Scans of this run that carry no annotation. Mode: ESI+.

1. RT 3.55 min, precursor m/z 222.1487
dominant, above 50% of base peak at m/z 222.1489.
major, 15-50% at m/z 108.0808; 150.0914.
minor, 4-15% at m/z 99.0440; 106.0654; 122.0963; 179.1069; 194.1541; 204.1382.
trace, below 4% at m/z 79.0544; 80.0494; 107.0854; 124.1119; 205.1226.

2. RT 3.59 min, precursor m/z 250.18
dominant, above 50% of base peak at m/z 91.0542; 250.1800.
major, 15-50% at m/z 158.1176.

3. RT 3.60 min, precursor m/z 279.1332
dominant, above 50% of base peak at m/z 261.1234; 279.1330.
major, 15-50% at m/z 149.0234.
minor, 4-15% at m/z 219.0569; 233.1280; 243.1115; 247.1079.
trace, below 4% at m/z 124.0756; 175.1111; 216.1012; 229.0984; 234.1123; 244.0975; 261.1563.

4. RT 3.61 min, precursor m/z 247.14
dominant, above 50% of base peak at m/z 229.1336.
major, 15-50% at m/z 124.0869; 201.1390.
trace, below 4% at m/z 187.1233; 229.0992.

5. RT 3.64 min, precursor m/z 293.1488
dominant, above 50% of base peak at m/z 293.1487.
major, 15-50% at m/z 275.1382.
minor, 4-15% at m/z 136.0759; 204.1380; 247.1436; 248.1276; 276.1223.
trace, below 4% at m/z 140.0703; 159.0804; 173.0961; 188.1073; 190.1227; 261.1236; 275.1706.

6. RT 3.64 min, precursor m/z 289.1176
dominant, above 50% of base peak at m/z 271.1073.
major, 15-50% at m/z 289.1179.
minor, 4-15% at m/z 198.1125.
trace, below 4% at m/z 197.1070.

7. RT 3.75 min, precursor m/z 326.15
dominant, above 50% of base peak at m/z 326.1463.
major, 15-50% at m/z 208.1193; 250.1295; 280.1410.
minor, 4-15% at m/z 262.1084; 308.1093.
trace, below 4% at m/z 177.0916; 192.0848; 234.1132; 266.1043; 281.1493; 290.1032; 308.1483; 309.1422.

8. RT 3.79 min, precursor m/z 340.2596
dominant, above 50% of base peak at m/z 322.2486; 340.2585.
major, 15-50% at m/z 96.0807; 114.0912; 209.1288; 209.1647; 227.1758; 322.1294.
minor, 4-15% at m/z 113.1074; 124.0757; 226.1924; 231.1010; 259.0960; 276.1221.

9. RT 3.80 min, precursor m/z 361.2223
dominant, above 50% of base peak at m/z 129.0182.
major, 15-50% at m/z 185.0809.
minor, 4-15% at m/z 139.0030; 157.0132; 361.2186.

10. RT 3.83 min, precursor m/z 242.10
dominant, above 50% of base peak at m/z 210.0761.
major, 15-50% at m/z 182.0813; 192.0655.
minor, 4-15% at m/z 164.0707.
trace, below 4% at m/z 124.0757; 136.0759; 150.0555; 166.0867; 224.0916; 242.0990.

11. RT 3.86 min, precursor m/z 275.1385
dominant, above 50% of base peak at m/z 275.1390.
major, 15-50% at m/z 214.1225; 258.1121.
minor, 4-15% at m/z 215.1071; 257.1279.
trace, below 4% at m/z 110.0602; 126.0545; 146.0597; 150.0914; 169.1003; 183.0805; 187.1120; 229.1207; 230.1168.

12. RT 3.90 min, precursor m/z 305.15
dominant, above 50% of base peak at m/z 129.0183; 305.1487.
major, 15-50% at m/z 99.0803; 161.1073; 185.0814; 287.1382.
minor, 4-15% at m/z 101.0599; 136.0760; 143.1069; 157.0132; 164.0709; 243.1590; 259.1455; 287.1007.

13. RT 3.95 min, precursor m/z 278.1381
dominant, above 50% of base peak at m/z 102.0549; 278.1383.
minor, 4-15% at m/z 142.0861; 232.1333; 250.1430; 260.0599.
trace, below 4% at m/z 91.0541; 114.0913; 173.1004; 260.0890; 260.1288.

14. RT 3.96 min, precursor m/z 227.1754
dominant, above 50% of base peak at m/z 100.1121.
major, 15-50% at m/z 209.1651; 227.1754.
minor, 4-15% at m/z 82.0653; 83.0857; 141.1145; 167.0710; 182.1541; 199.0869; 199.1813; 213.1779.

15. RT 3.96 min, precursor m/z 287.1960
dominant, above 50% of base peak at m/z 100.1120; 142.1229; 269.1865.
major, 15-50% at m/z 129.0181; 210.1492.
minor, 4-15% at m/z 113.0593; 119.0850; 213.0889; 228.1589; 269.1252.

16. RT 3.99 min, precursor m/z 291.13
dominant, above 50% of base peak at m/z 245.1285; 273.1231; 291.1327.
major, 15-50% at m/z 274.1065.
minor, 4-15% at m/z 124.0759; 200.1070; 202.1223; 212.1065; 217.0984; 228.1015; 230.1180; 246.1122; 247.1432.
trace, below 4% at m/z 184.1123.

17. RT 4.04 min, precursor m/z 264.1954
dominant, above 50% of base peak at m/z 264.1955.
major, 15-50% at m/z 121.1012.
minor, 4-15% at m/z 98.0964; 107.0856; 124.1121; 149.0963; 167.1068.
trace, below 4% at m/z 123.1167; 220.2058; 232.0972; 246.1118.

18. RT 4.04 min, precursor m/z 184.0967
dominant, above 50% of base peak at m/z 124.0757; 184.0973.
major, 15-50% at m/z 138.0913; 166.0862.
minor, 4-15% at m/z 110.0599.
trace, below 4% at m/z 122.0967.

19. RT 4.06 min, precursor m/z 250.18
dominant, above 50% of base peak at m/z 91.0542; 250.1802.
major, 15-50% at m/z 115.0753; 158.1176.
minor, 4-15% at m/z 218.1187; 232.0972.

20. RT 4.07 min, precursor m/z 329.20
dominant, above 50% of base peak at m/z 118.0862.
major, 15-50% at m/z 212.1183.

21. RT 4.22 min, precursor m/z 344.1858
dominant, above 50% of base peak at m/z 344.1859.
major, 15-50% at m/z 148.1121; 246.1488.
trace, below 4% at m/z 153.0547; 243.1025; 291.1219; 309.1322.

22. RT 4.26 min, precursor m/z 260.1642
dominant, above 50% of base peak at m/z 260.1648.
trace, below 4% at m/z 85.0287; 130.0213; 145.1017; 214.0865; 224.1423; 242.0807; 242.1301; 248.9160.

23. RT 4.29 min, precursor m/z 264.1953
dominant, above 50% of base peak at m/z 264.1956.
major, 15-50% at m/z 91.0542; 172.1333.
trace, below 4% at m/z 218.9214.

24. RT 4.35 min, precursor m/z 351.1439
dominant, above 50% of base peak at m/z 287.1278; 333.1327; 351.1474.
major, 15-50% at m/z 145.1012; 157.1014; 171.1165; 173.0957; 199.1120; 241.1221; 259.1332; 269.1168; 305.1409; 315.1222; 319.1284.

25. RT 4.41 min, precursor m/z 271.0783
dominant, above 50% of base peak at m/z 271.0784.
minor, 4-15% at m/z 207.1009; 225.1117.
trace, below 4% at m/z 89.1151; 99.0442; 105.0701; 119.0858; 123.0803; 127.0752; 161.0965; 165.0907; 189.0903; 193.0866; 253.1040.

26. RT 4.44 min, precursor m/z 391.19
dominant, above 50% of base peak at m/z 149.0234; 391.1924.
minor, 4-15% at m/z 167.0336; 241.1414.

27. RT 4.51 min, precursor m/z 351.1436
dominant, above 50% of base peak at m/z 333.1346; 351.1461.
major, 15-50% at m/z 213.0915; 227.1071; 241.1224; 245.1174; 259.1327; 269.1173; 287.1275; 291.1239; 305.1421; 315.1232; 319.1257.
minor, 4-15% at m/z 157.1010.

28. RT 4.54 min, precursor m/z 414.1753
dominant, above 50% of base peak at m/z 361.1277; 379.1394.
major, 15-50% at m/z 127.0750; 140.1068; 227.1076; 269.1175; 305.1375; 315.1216; 333.1328; 343.1174; 351.1433; 361.1650; 379.0997; 397.1478.

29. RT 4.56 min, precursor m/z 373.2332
dominant, above 50% of base peak at m/z 210.1489.
major, 15-50% at m/z 100.1120; 182.1535; 228.1594; 337.2112; 355.2226.
minor, 4-15% at m/z 111.0441; 128.0706; 175.1120.
trace, below 4% at m/z 107.0860; 177.0916; 209.1659; 239.1071; 333.8092.

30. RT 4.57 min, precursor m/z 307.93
dominant, above 50% of base peak at m/z 262.8699; 307.9273.
minor, 4-15% at m/z 121.0647; 290.1032; 290.1394.

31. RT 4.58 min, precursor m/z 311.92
dominant, above 50% of base peak at m/z 266.8660; 311.9232.
major, 15-50% at m/z 294.1338.
minor, 4-15% at m/z 105.0699; 119.0856; 205.1227; 248.1282; 276.1250; 277.1065; 295.1178.
trace, below 4% at m/z 203.1074; 266.8954; 277.1404.

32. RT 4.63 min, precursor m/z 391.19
dominant, above 50% of base peak at m/z 149.0234; 391.1923.
major, 15-50% at m/z 333.1880.
minor, 4-15% at m/z 167.0338; 299.1263.

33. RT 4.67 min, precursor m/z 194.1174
dominant, above 50% of base peak at m/z 135.0440; 194.1175.
trace, below 4% at m/z 107.0491; 149.0601; 170.9730.

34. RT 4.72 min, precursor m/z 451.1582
dominant, above 50% of base peak at m/z 451.1577.
minor, 4-15% at m/z 173.0781; 295.1308; 359.1473; 387.1455; 433.1519; 447.3475.
trace, below 4% at m/z 78.9918; 173.0951; 187.1109; 197.0965; 209.1326; 227.1077; 281.1169.

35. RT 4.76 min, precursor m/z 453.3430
dominant, above 50% of base peak at m/z 453.3435.
major, 15-50% at m/z 100.1120; 209.1648; 210.1488; 435.3329.
minor, 4-15% at m/z 182.1539; 226.1914; 326.2797; 336.2277.
trace, below 4% at m/z 83.0856; 111.0440; 128.0705; 139.0865; 228.1593.

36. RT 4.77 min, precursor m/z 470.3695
dominant, above 50% of base peak at m/z 453.3438.
major, 15-50% at m/z 209.1650; 435.3332.
minor, 4-15% at m/z 100.1121; 210.1490; 226.1916; 336.2280.
trace, below 4% at m/z 182.1539; 326.2795.

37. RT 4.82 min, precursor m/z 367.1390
dominant, above 50% of base peak at m/z 303.1225; 349.1276; 367.1340.
major, 15-50% at m/z 83.0494; 171.1175; 215.1070; 229.1230; 257.1176; 261.1122; 285.1124; 289.1071; 321.1342; 331.1177; 349.1681.

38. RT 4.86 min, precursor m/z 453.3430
dominant, above 50% of base peak at m/z 453.3444.
major, 15-50% at m/z 100.1120; 209.1649; 210.1490; 435.3333.
minor, 4-15% at m/z 226.1917; 336.2291.
trace, below 4% at m/z 182.1543; 287.1276; 389.1609; 399.1406; 417.1577; 435.1697; 447.3507.

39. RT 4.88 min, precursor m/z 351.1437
dominant, above 50% of base peak at m/z 161.0960; 287.1281; 351.1462.
major, 15-50% at m/z 187.1118; 199.1114; 217.1223; 241.1222; 245.1170; 259.1335; 269.1169; 273.1125; 305.1380; 315.1220; 333.1334.

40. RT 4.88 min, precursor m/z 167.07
dominant, above 50% of base peak at m/z 84.9598; 167.0703.
minor, 4-15% at m/z 102.9702; 120.9807.
trace, below 4% at m/z 107.0854; 125.9863; 143.9969.

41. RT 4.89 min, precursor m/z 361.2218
dominant, above 50% of base peak at m/z 129.0182; 185.0808.
minor, 4-15% at m/z 157.0136; 226.1804; 361.2211.
trace, below 4% at m/z 111.0077; 297.1478; 343.1554.

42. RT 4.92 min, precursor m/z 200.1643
dominant, above 50% of base peak at m/z 100.1120; 182.1539; 200.1644.
major, 15-50% at m/z 100.0756.
minor, 4-15% at m/z 83.0856; 101.0597; 128.9509; 146.9613.
trace, below 4% at m/z 135.9451.

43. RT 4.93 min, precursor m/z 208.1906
dominant, above 50% of base peak at m/z 84.9597.
major, 15-50% at m/z 143.9967; 149.0597.
minor, 4-15% at m/z 102.9704; 105.0336; 115.0752; 125.9865; 134.0597; 151.0750; 163.0390; 177.9611; 190.0860; 190.1217; 203.0296.

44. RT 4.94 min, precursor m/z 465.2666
dominant, above 50% of base peak at m/z 465.2703.
minor, 4-15% at m/z 119.0860; 429.1512; 447.1651.
trace, below 4% at m/z 86.0963; 135.0808; 145.1010; 187.0757; 199.1116; 271.0949; 355.1568; 365.1370; 383.1487; 447.3450.

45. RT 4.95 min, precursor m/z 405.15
dominant, above 50% of base peak at m/z 405.1545.
minor, 4-15% at m/z 183.1166; 227.1064; 257.1169; 267.1386; 269.1176; 281.1182; 299.1280; 313.1425; 323.1276; 359.1512; 369.1747; 373.1303; 387.1478.

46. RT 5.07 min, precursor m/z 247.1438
dominant, above 50% of base peak at m/z 202.1227; 247.1442.
major, 15-50% at m/z 230.1176.
minor, 4-15% at m/z 124.0870; 174.0916; 174.1278; 212.1068.
trace, below 4% at m/z 159.1170; 176.1069; 188.1074; 200.0946; 202.0856; 229.1334.

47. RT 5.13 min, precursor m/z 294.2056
dominant, above 50% of base peak at m/z 102.0914; 294.2056.
minor, 4-15% at m/z 84.0807; 173.0955; 218.1544; 276.1239.
trace, below 4% at m/z 231.1376.

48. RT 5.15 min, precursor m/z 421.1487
dominant, above 50% of base peak at m/z 421.1438.
major, 15-50% at m/z 265.1223.
minor, 4-15% at m/z 89.0598; 197.1331; 227.1071; 269.1176; 297.1129; 311.1262; 357.1325; 357.1710; 385.1682; 389.1203; 403.1353; 403.1809.

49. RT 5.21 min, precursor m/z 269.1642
dominant, above 50% of base peak at m/z 252.1382.
major, 15-50% at m/z 105.0698.
minor, 4-15% at m/z 89.0596; 122.0965; 148.0758.
trace, below 4% at m/z 205.1228.

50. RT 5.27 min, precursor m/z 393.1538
dominant, above 50% of base peak at m/z 393.1552.
major, 15-50% at m/z 119.0855; 227.1062; 283.1322; 301.1435; 311.1277; 329.1385; 347.1496; 357.1324; 361.1350; 375.1425; 375.1825.
minor, 4-15% at m/z 211.1118; 269.1159.

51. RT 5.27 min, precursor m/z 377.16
dominant, above 50% of base peak at m/z 377.1598.
major, 15-50% at m/z 313.1439; 331.1530; 359.1483.
minor, 4-15% at m/z 173.0962; 215.1068; 227.1070; 239.1069; 253.1210; 267.1396; 271.1330; 285.1486; 331.1181; 341.1393.

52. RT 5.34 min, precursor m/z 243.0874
dominant, above 50% of base peak at m/z 243.0875.
major, 15-50% at m/z 172.0869.
minor, 4-15% at m/z 216.0768.
trace, below 4% at m/z 165.0909; 170.0710; 174.1024; 197.0119; 198.0667; 200.0819.

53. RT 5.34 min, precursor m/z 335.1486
dominant, above 50% of base peak at m/z 335.1484.
major, 15-50% at m/z 215.1059; 229.1222; 257.1165; 271.1328; 289.1431; 299.1273; 317.1385.
minor, 4-15% at m/z 147.0799; 183.1166; 187.1109; 201.1268; 243.1366; 317.1743.

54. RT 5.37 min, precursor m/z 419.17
dominant, above 50% of base peak at m/z 419.1748.
minor, 4-15% at m/z 107.0852; 183.1174; 195.1166; 209.1325; 267.1373; 281.1533; 285.1128; 337.1451; 355.1559; 355.1952; 373.1642; 383.1501; 401.1608.

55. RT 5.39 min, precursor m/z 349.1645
dominant, above 50% of base peak at m/z 349.1655.
major, 15-50% at m/z 171.1169; 173.0962; 199.1112; 229.1226; 257.1174; 257.1538; 271.1337; 285.1189; 285.1490; 303.1584; 313.1432; 331.1201; 331.1548.

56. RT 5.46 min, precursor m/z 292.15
dominant, above 50% of base peak at m/z 249.1037; 292.1479.
major, 15-50% at m/z 274.1082.
minor, 4-15% at m/z 87.0393; 159.1167; 193.0423; 203.1082; 246.1145; 274.1489.

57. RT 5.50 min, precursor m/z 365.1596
dominant, above 50% of base peak at m/z 365.1593.
major, 15-50% at m/z 145.1007; 213.1281; 241.1224; 255.1383; 273.1491; 283.1319; 287.1280; 301.1432; 319.1176; 319.1553; 329.1385; 347.1498.
minor, 4-15% at m/z 215.1074.

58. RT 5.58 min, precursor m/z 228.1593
dominant, above 50% of base peak at m/z 210.1491.
major, 15-50% at m/z 128.0706; 147.1170; 182.1540.
minor, 4-15% at m/z 83.0858; 100.0757; 100.1123; 111.0441; 157.1016; 165.1269; 175.1118; 228.1568.
trace, below 4% at m/z 81.0702; 193.1223.

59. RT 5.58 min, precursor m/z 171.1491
dominant, above 50% of base peak at m/z 89.0710; 171.1492.
minor, 4-15% at m/z 83.0856.

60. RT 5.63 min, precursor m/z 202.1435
dominant, above 50% of base peak at m/z 170.1176.
major, 15-50% at m/z 97.1012; 107.0855; 125.0961; 135.0804; 153.0910.
minor, 4-15% at m/z 79.0544; 83.0856; 93.0699; 124.1121; 142.1227; 152.1070.
trace, below 4% at m/z 171.1016.

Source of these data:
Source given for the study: environmental samples
MS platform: Q Exactive
Preparation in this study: Dissolved organic matter extracted by solid phase extraction (PPL); untargeted LC-MS/MS on a Q Exactive.
Extract: solid phase extraction PPL
Setting: coral reef incubation experiment
Material: coral reef dissolved organic matter (PPL extract)
Data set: Coral reef DOM - REACTOME Hawaii 2017
Tags: Coral, Incubation, Marine DOM
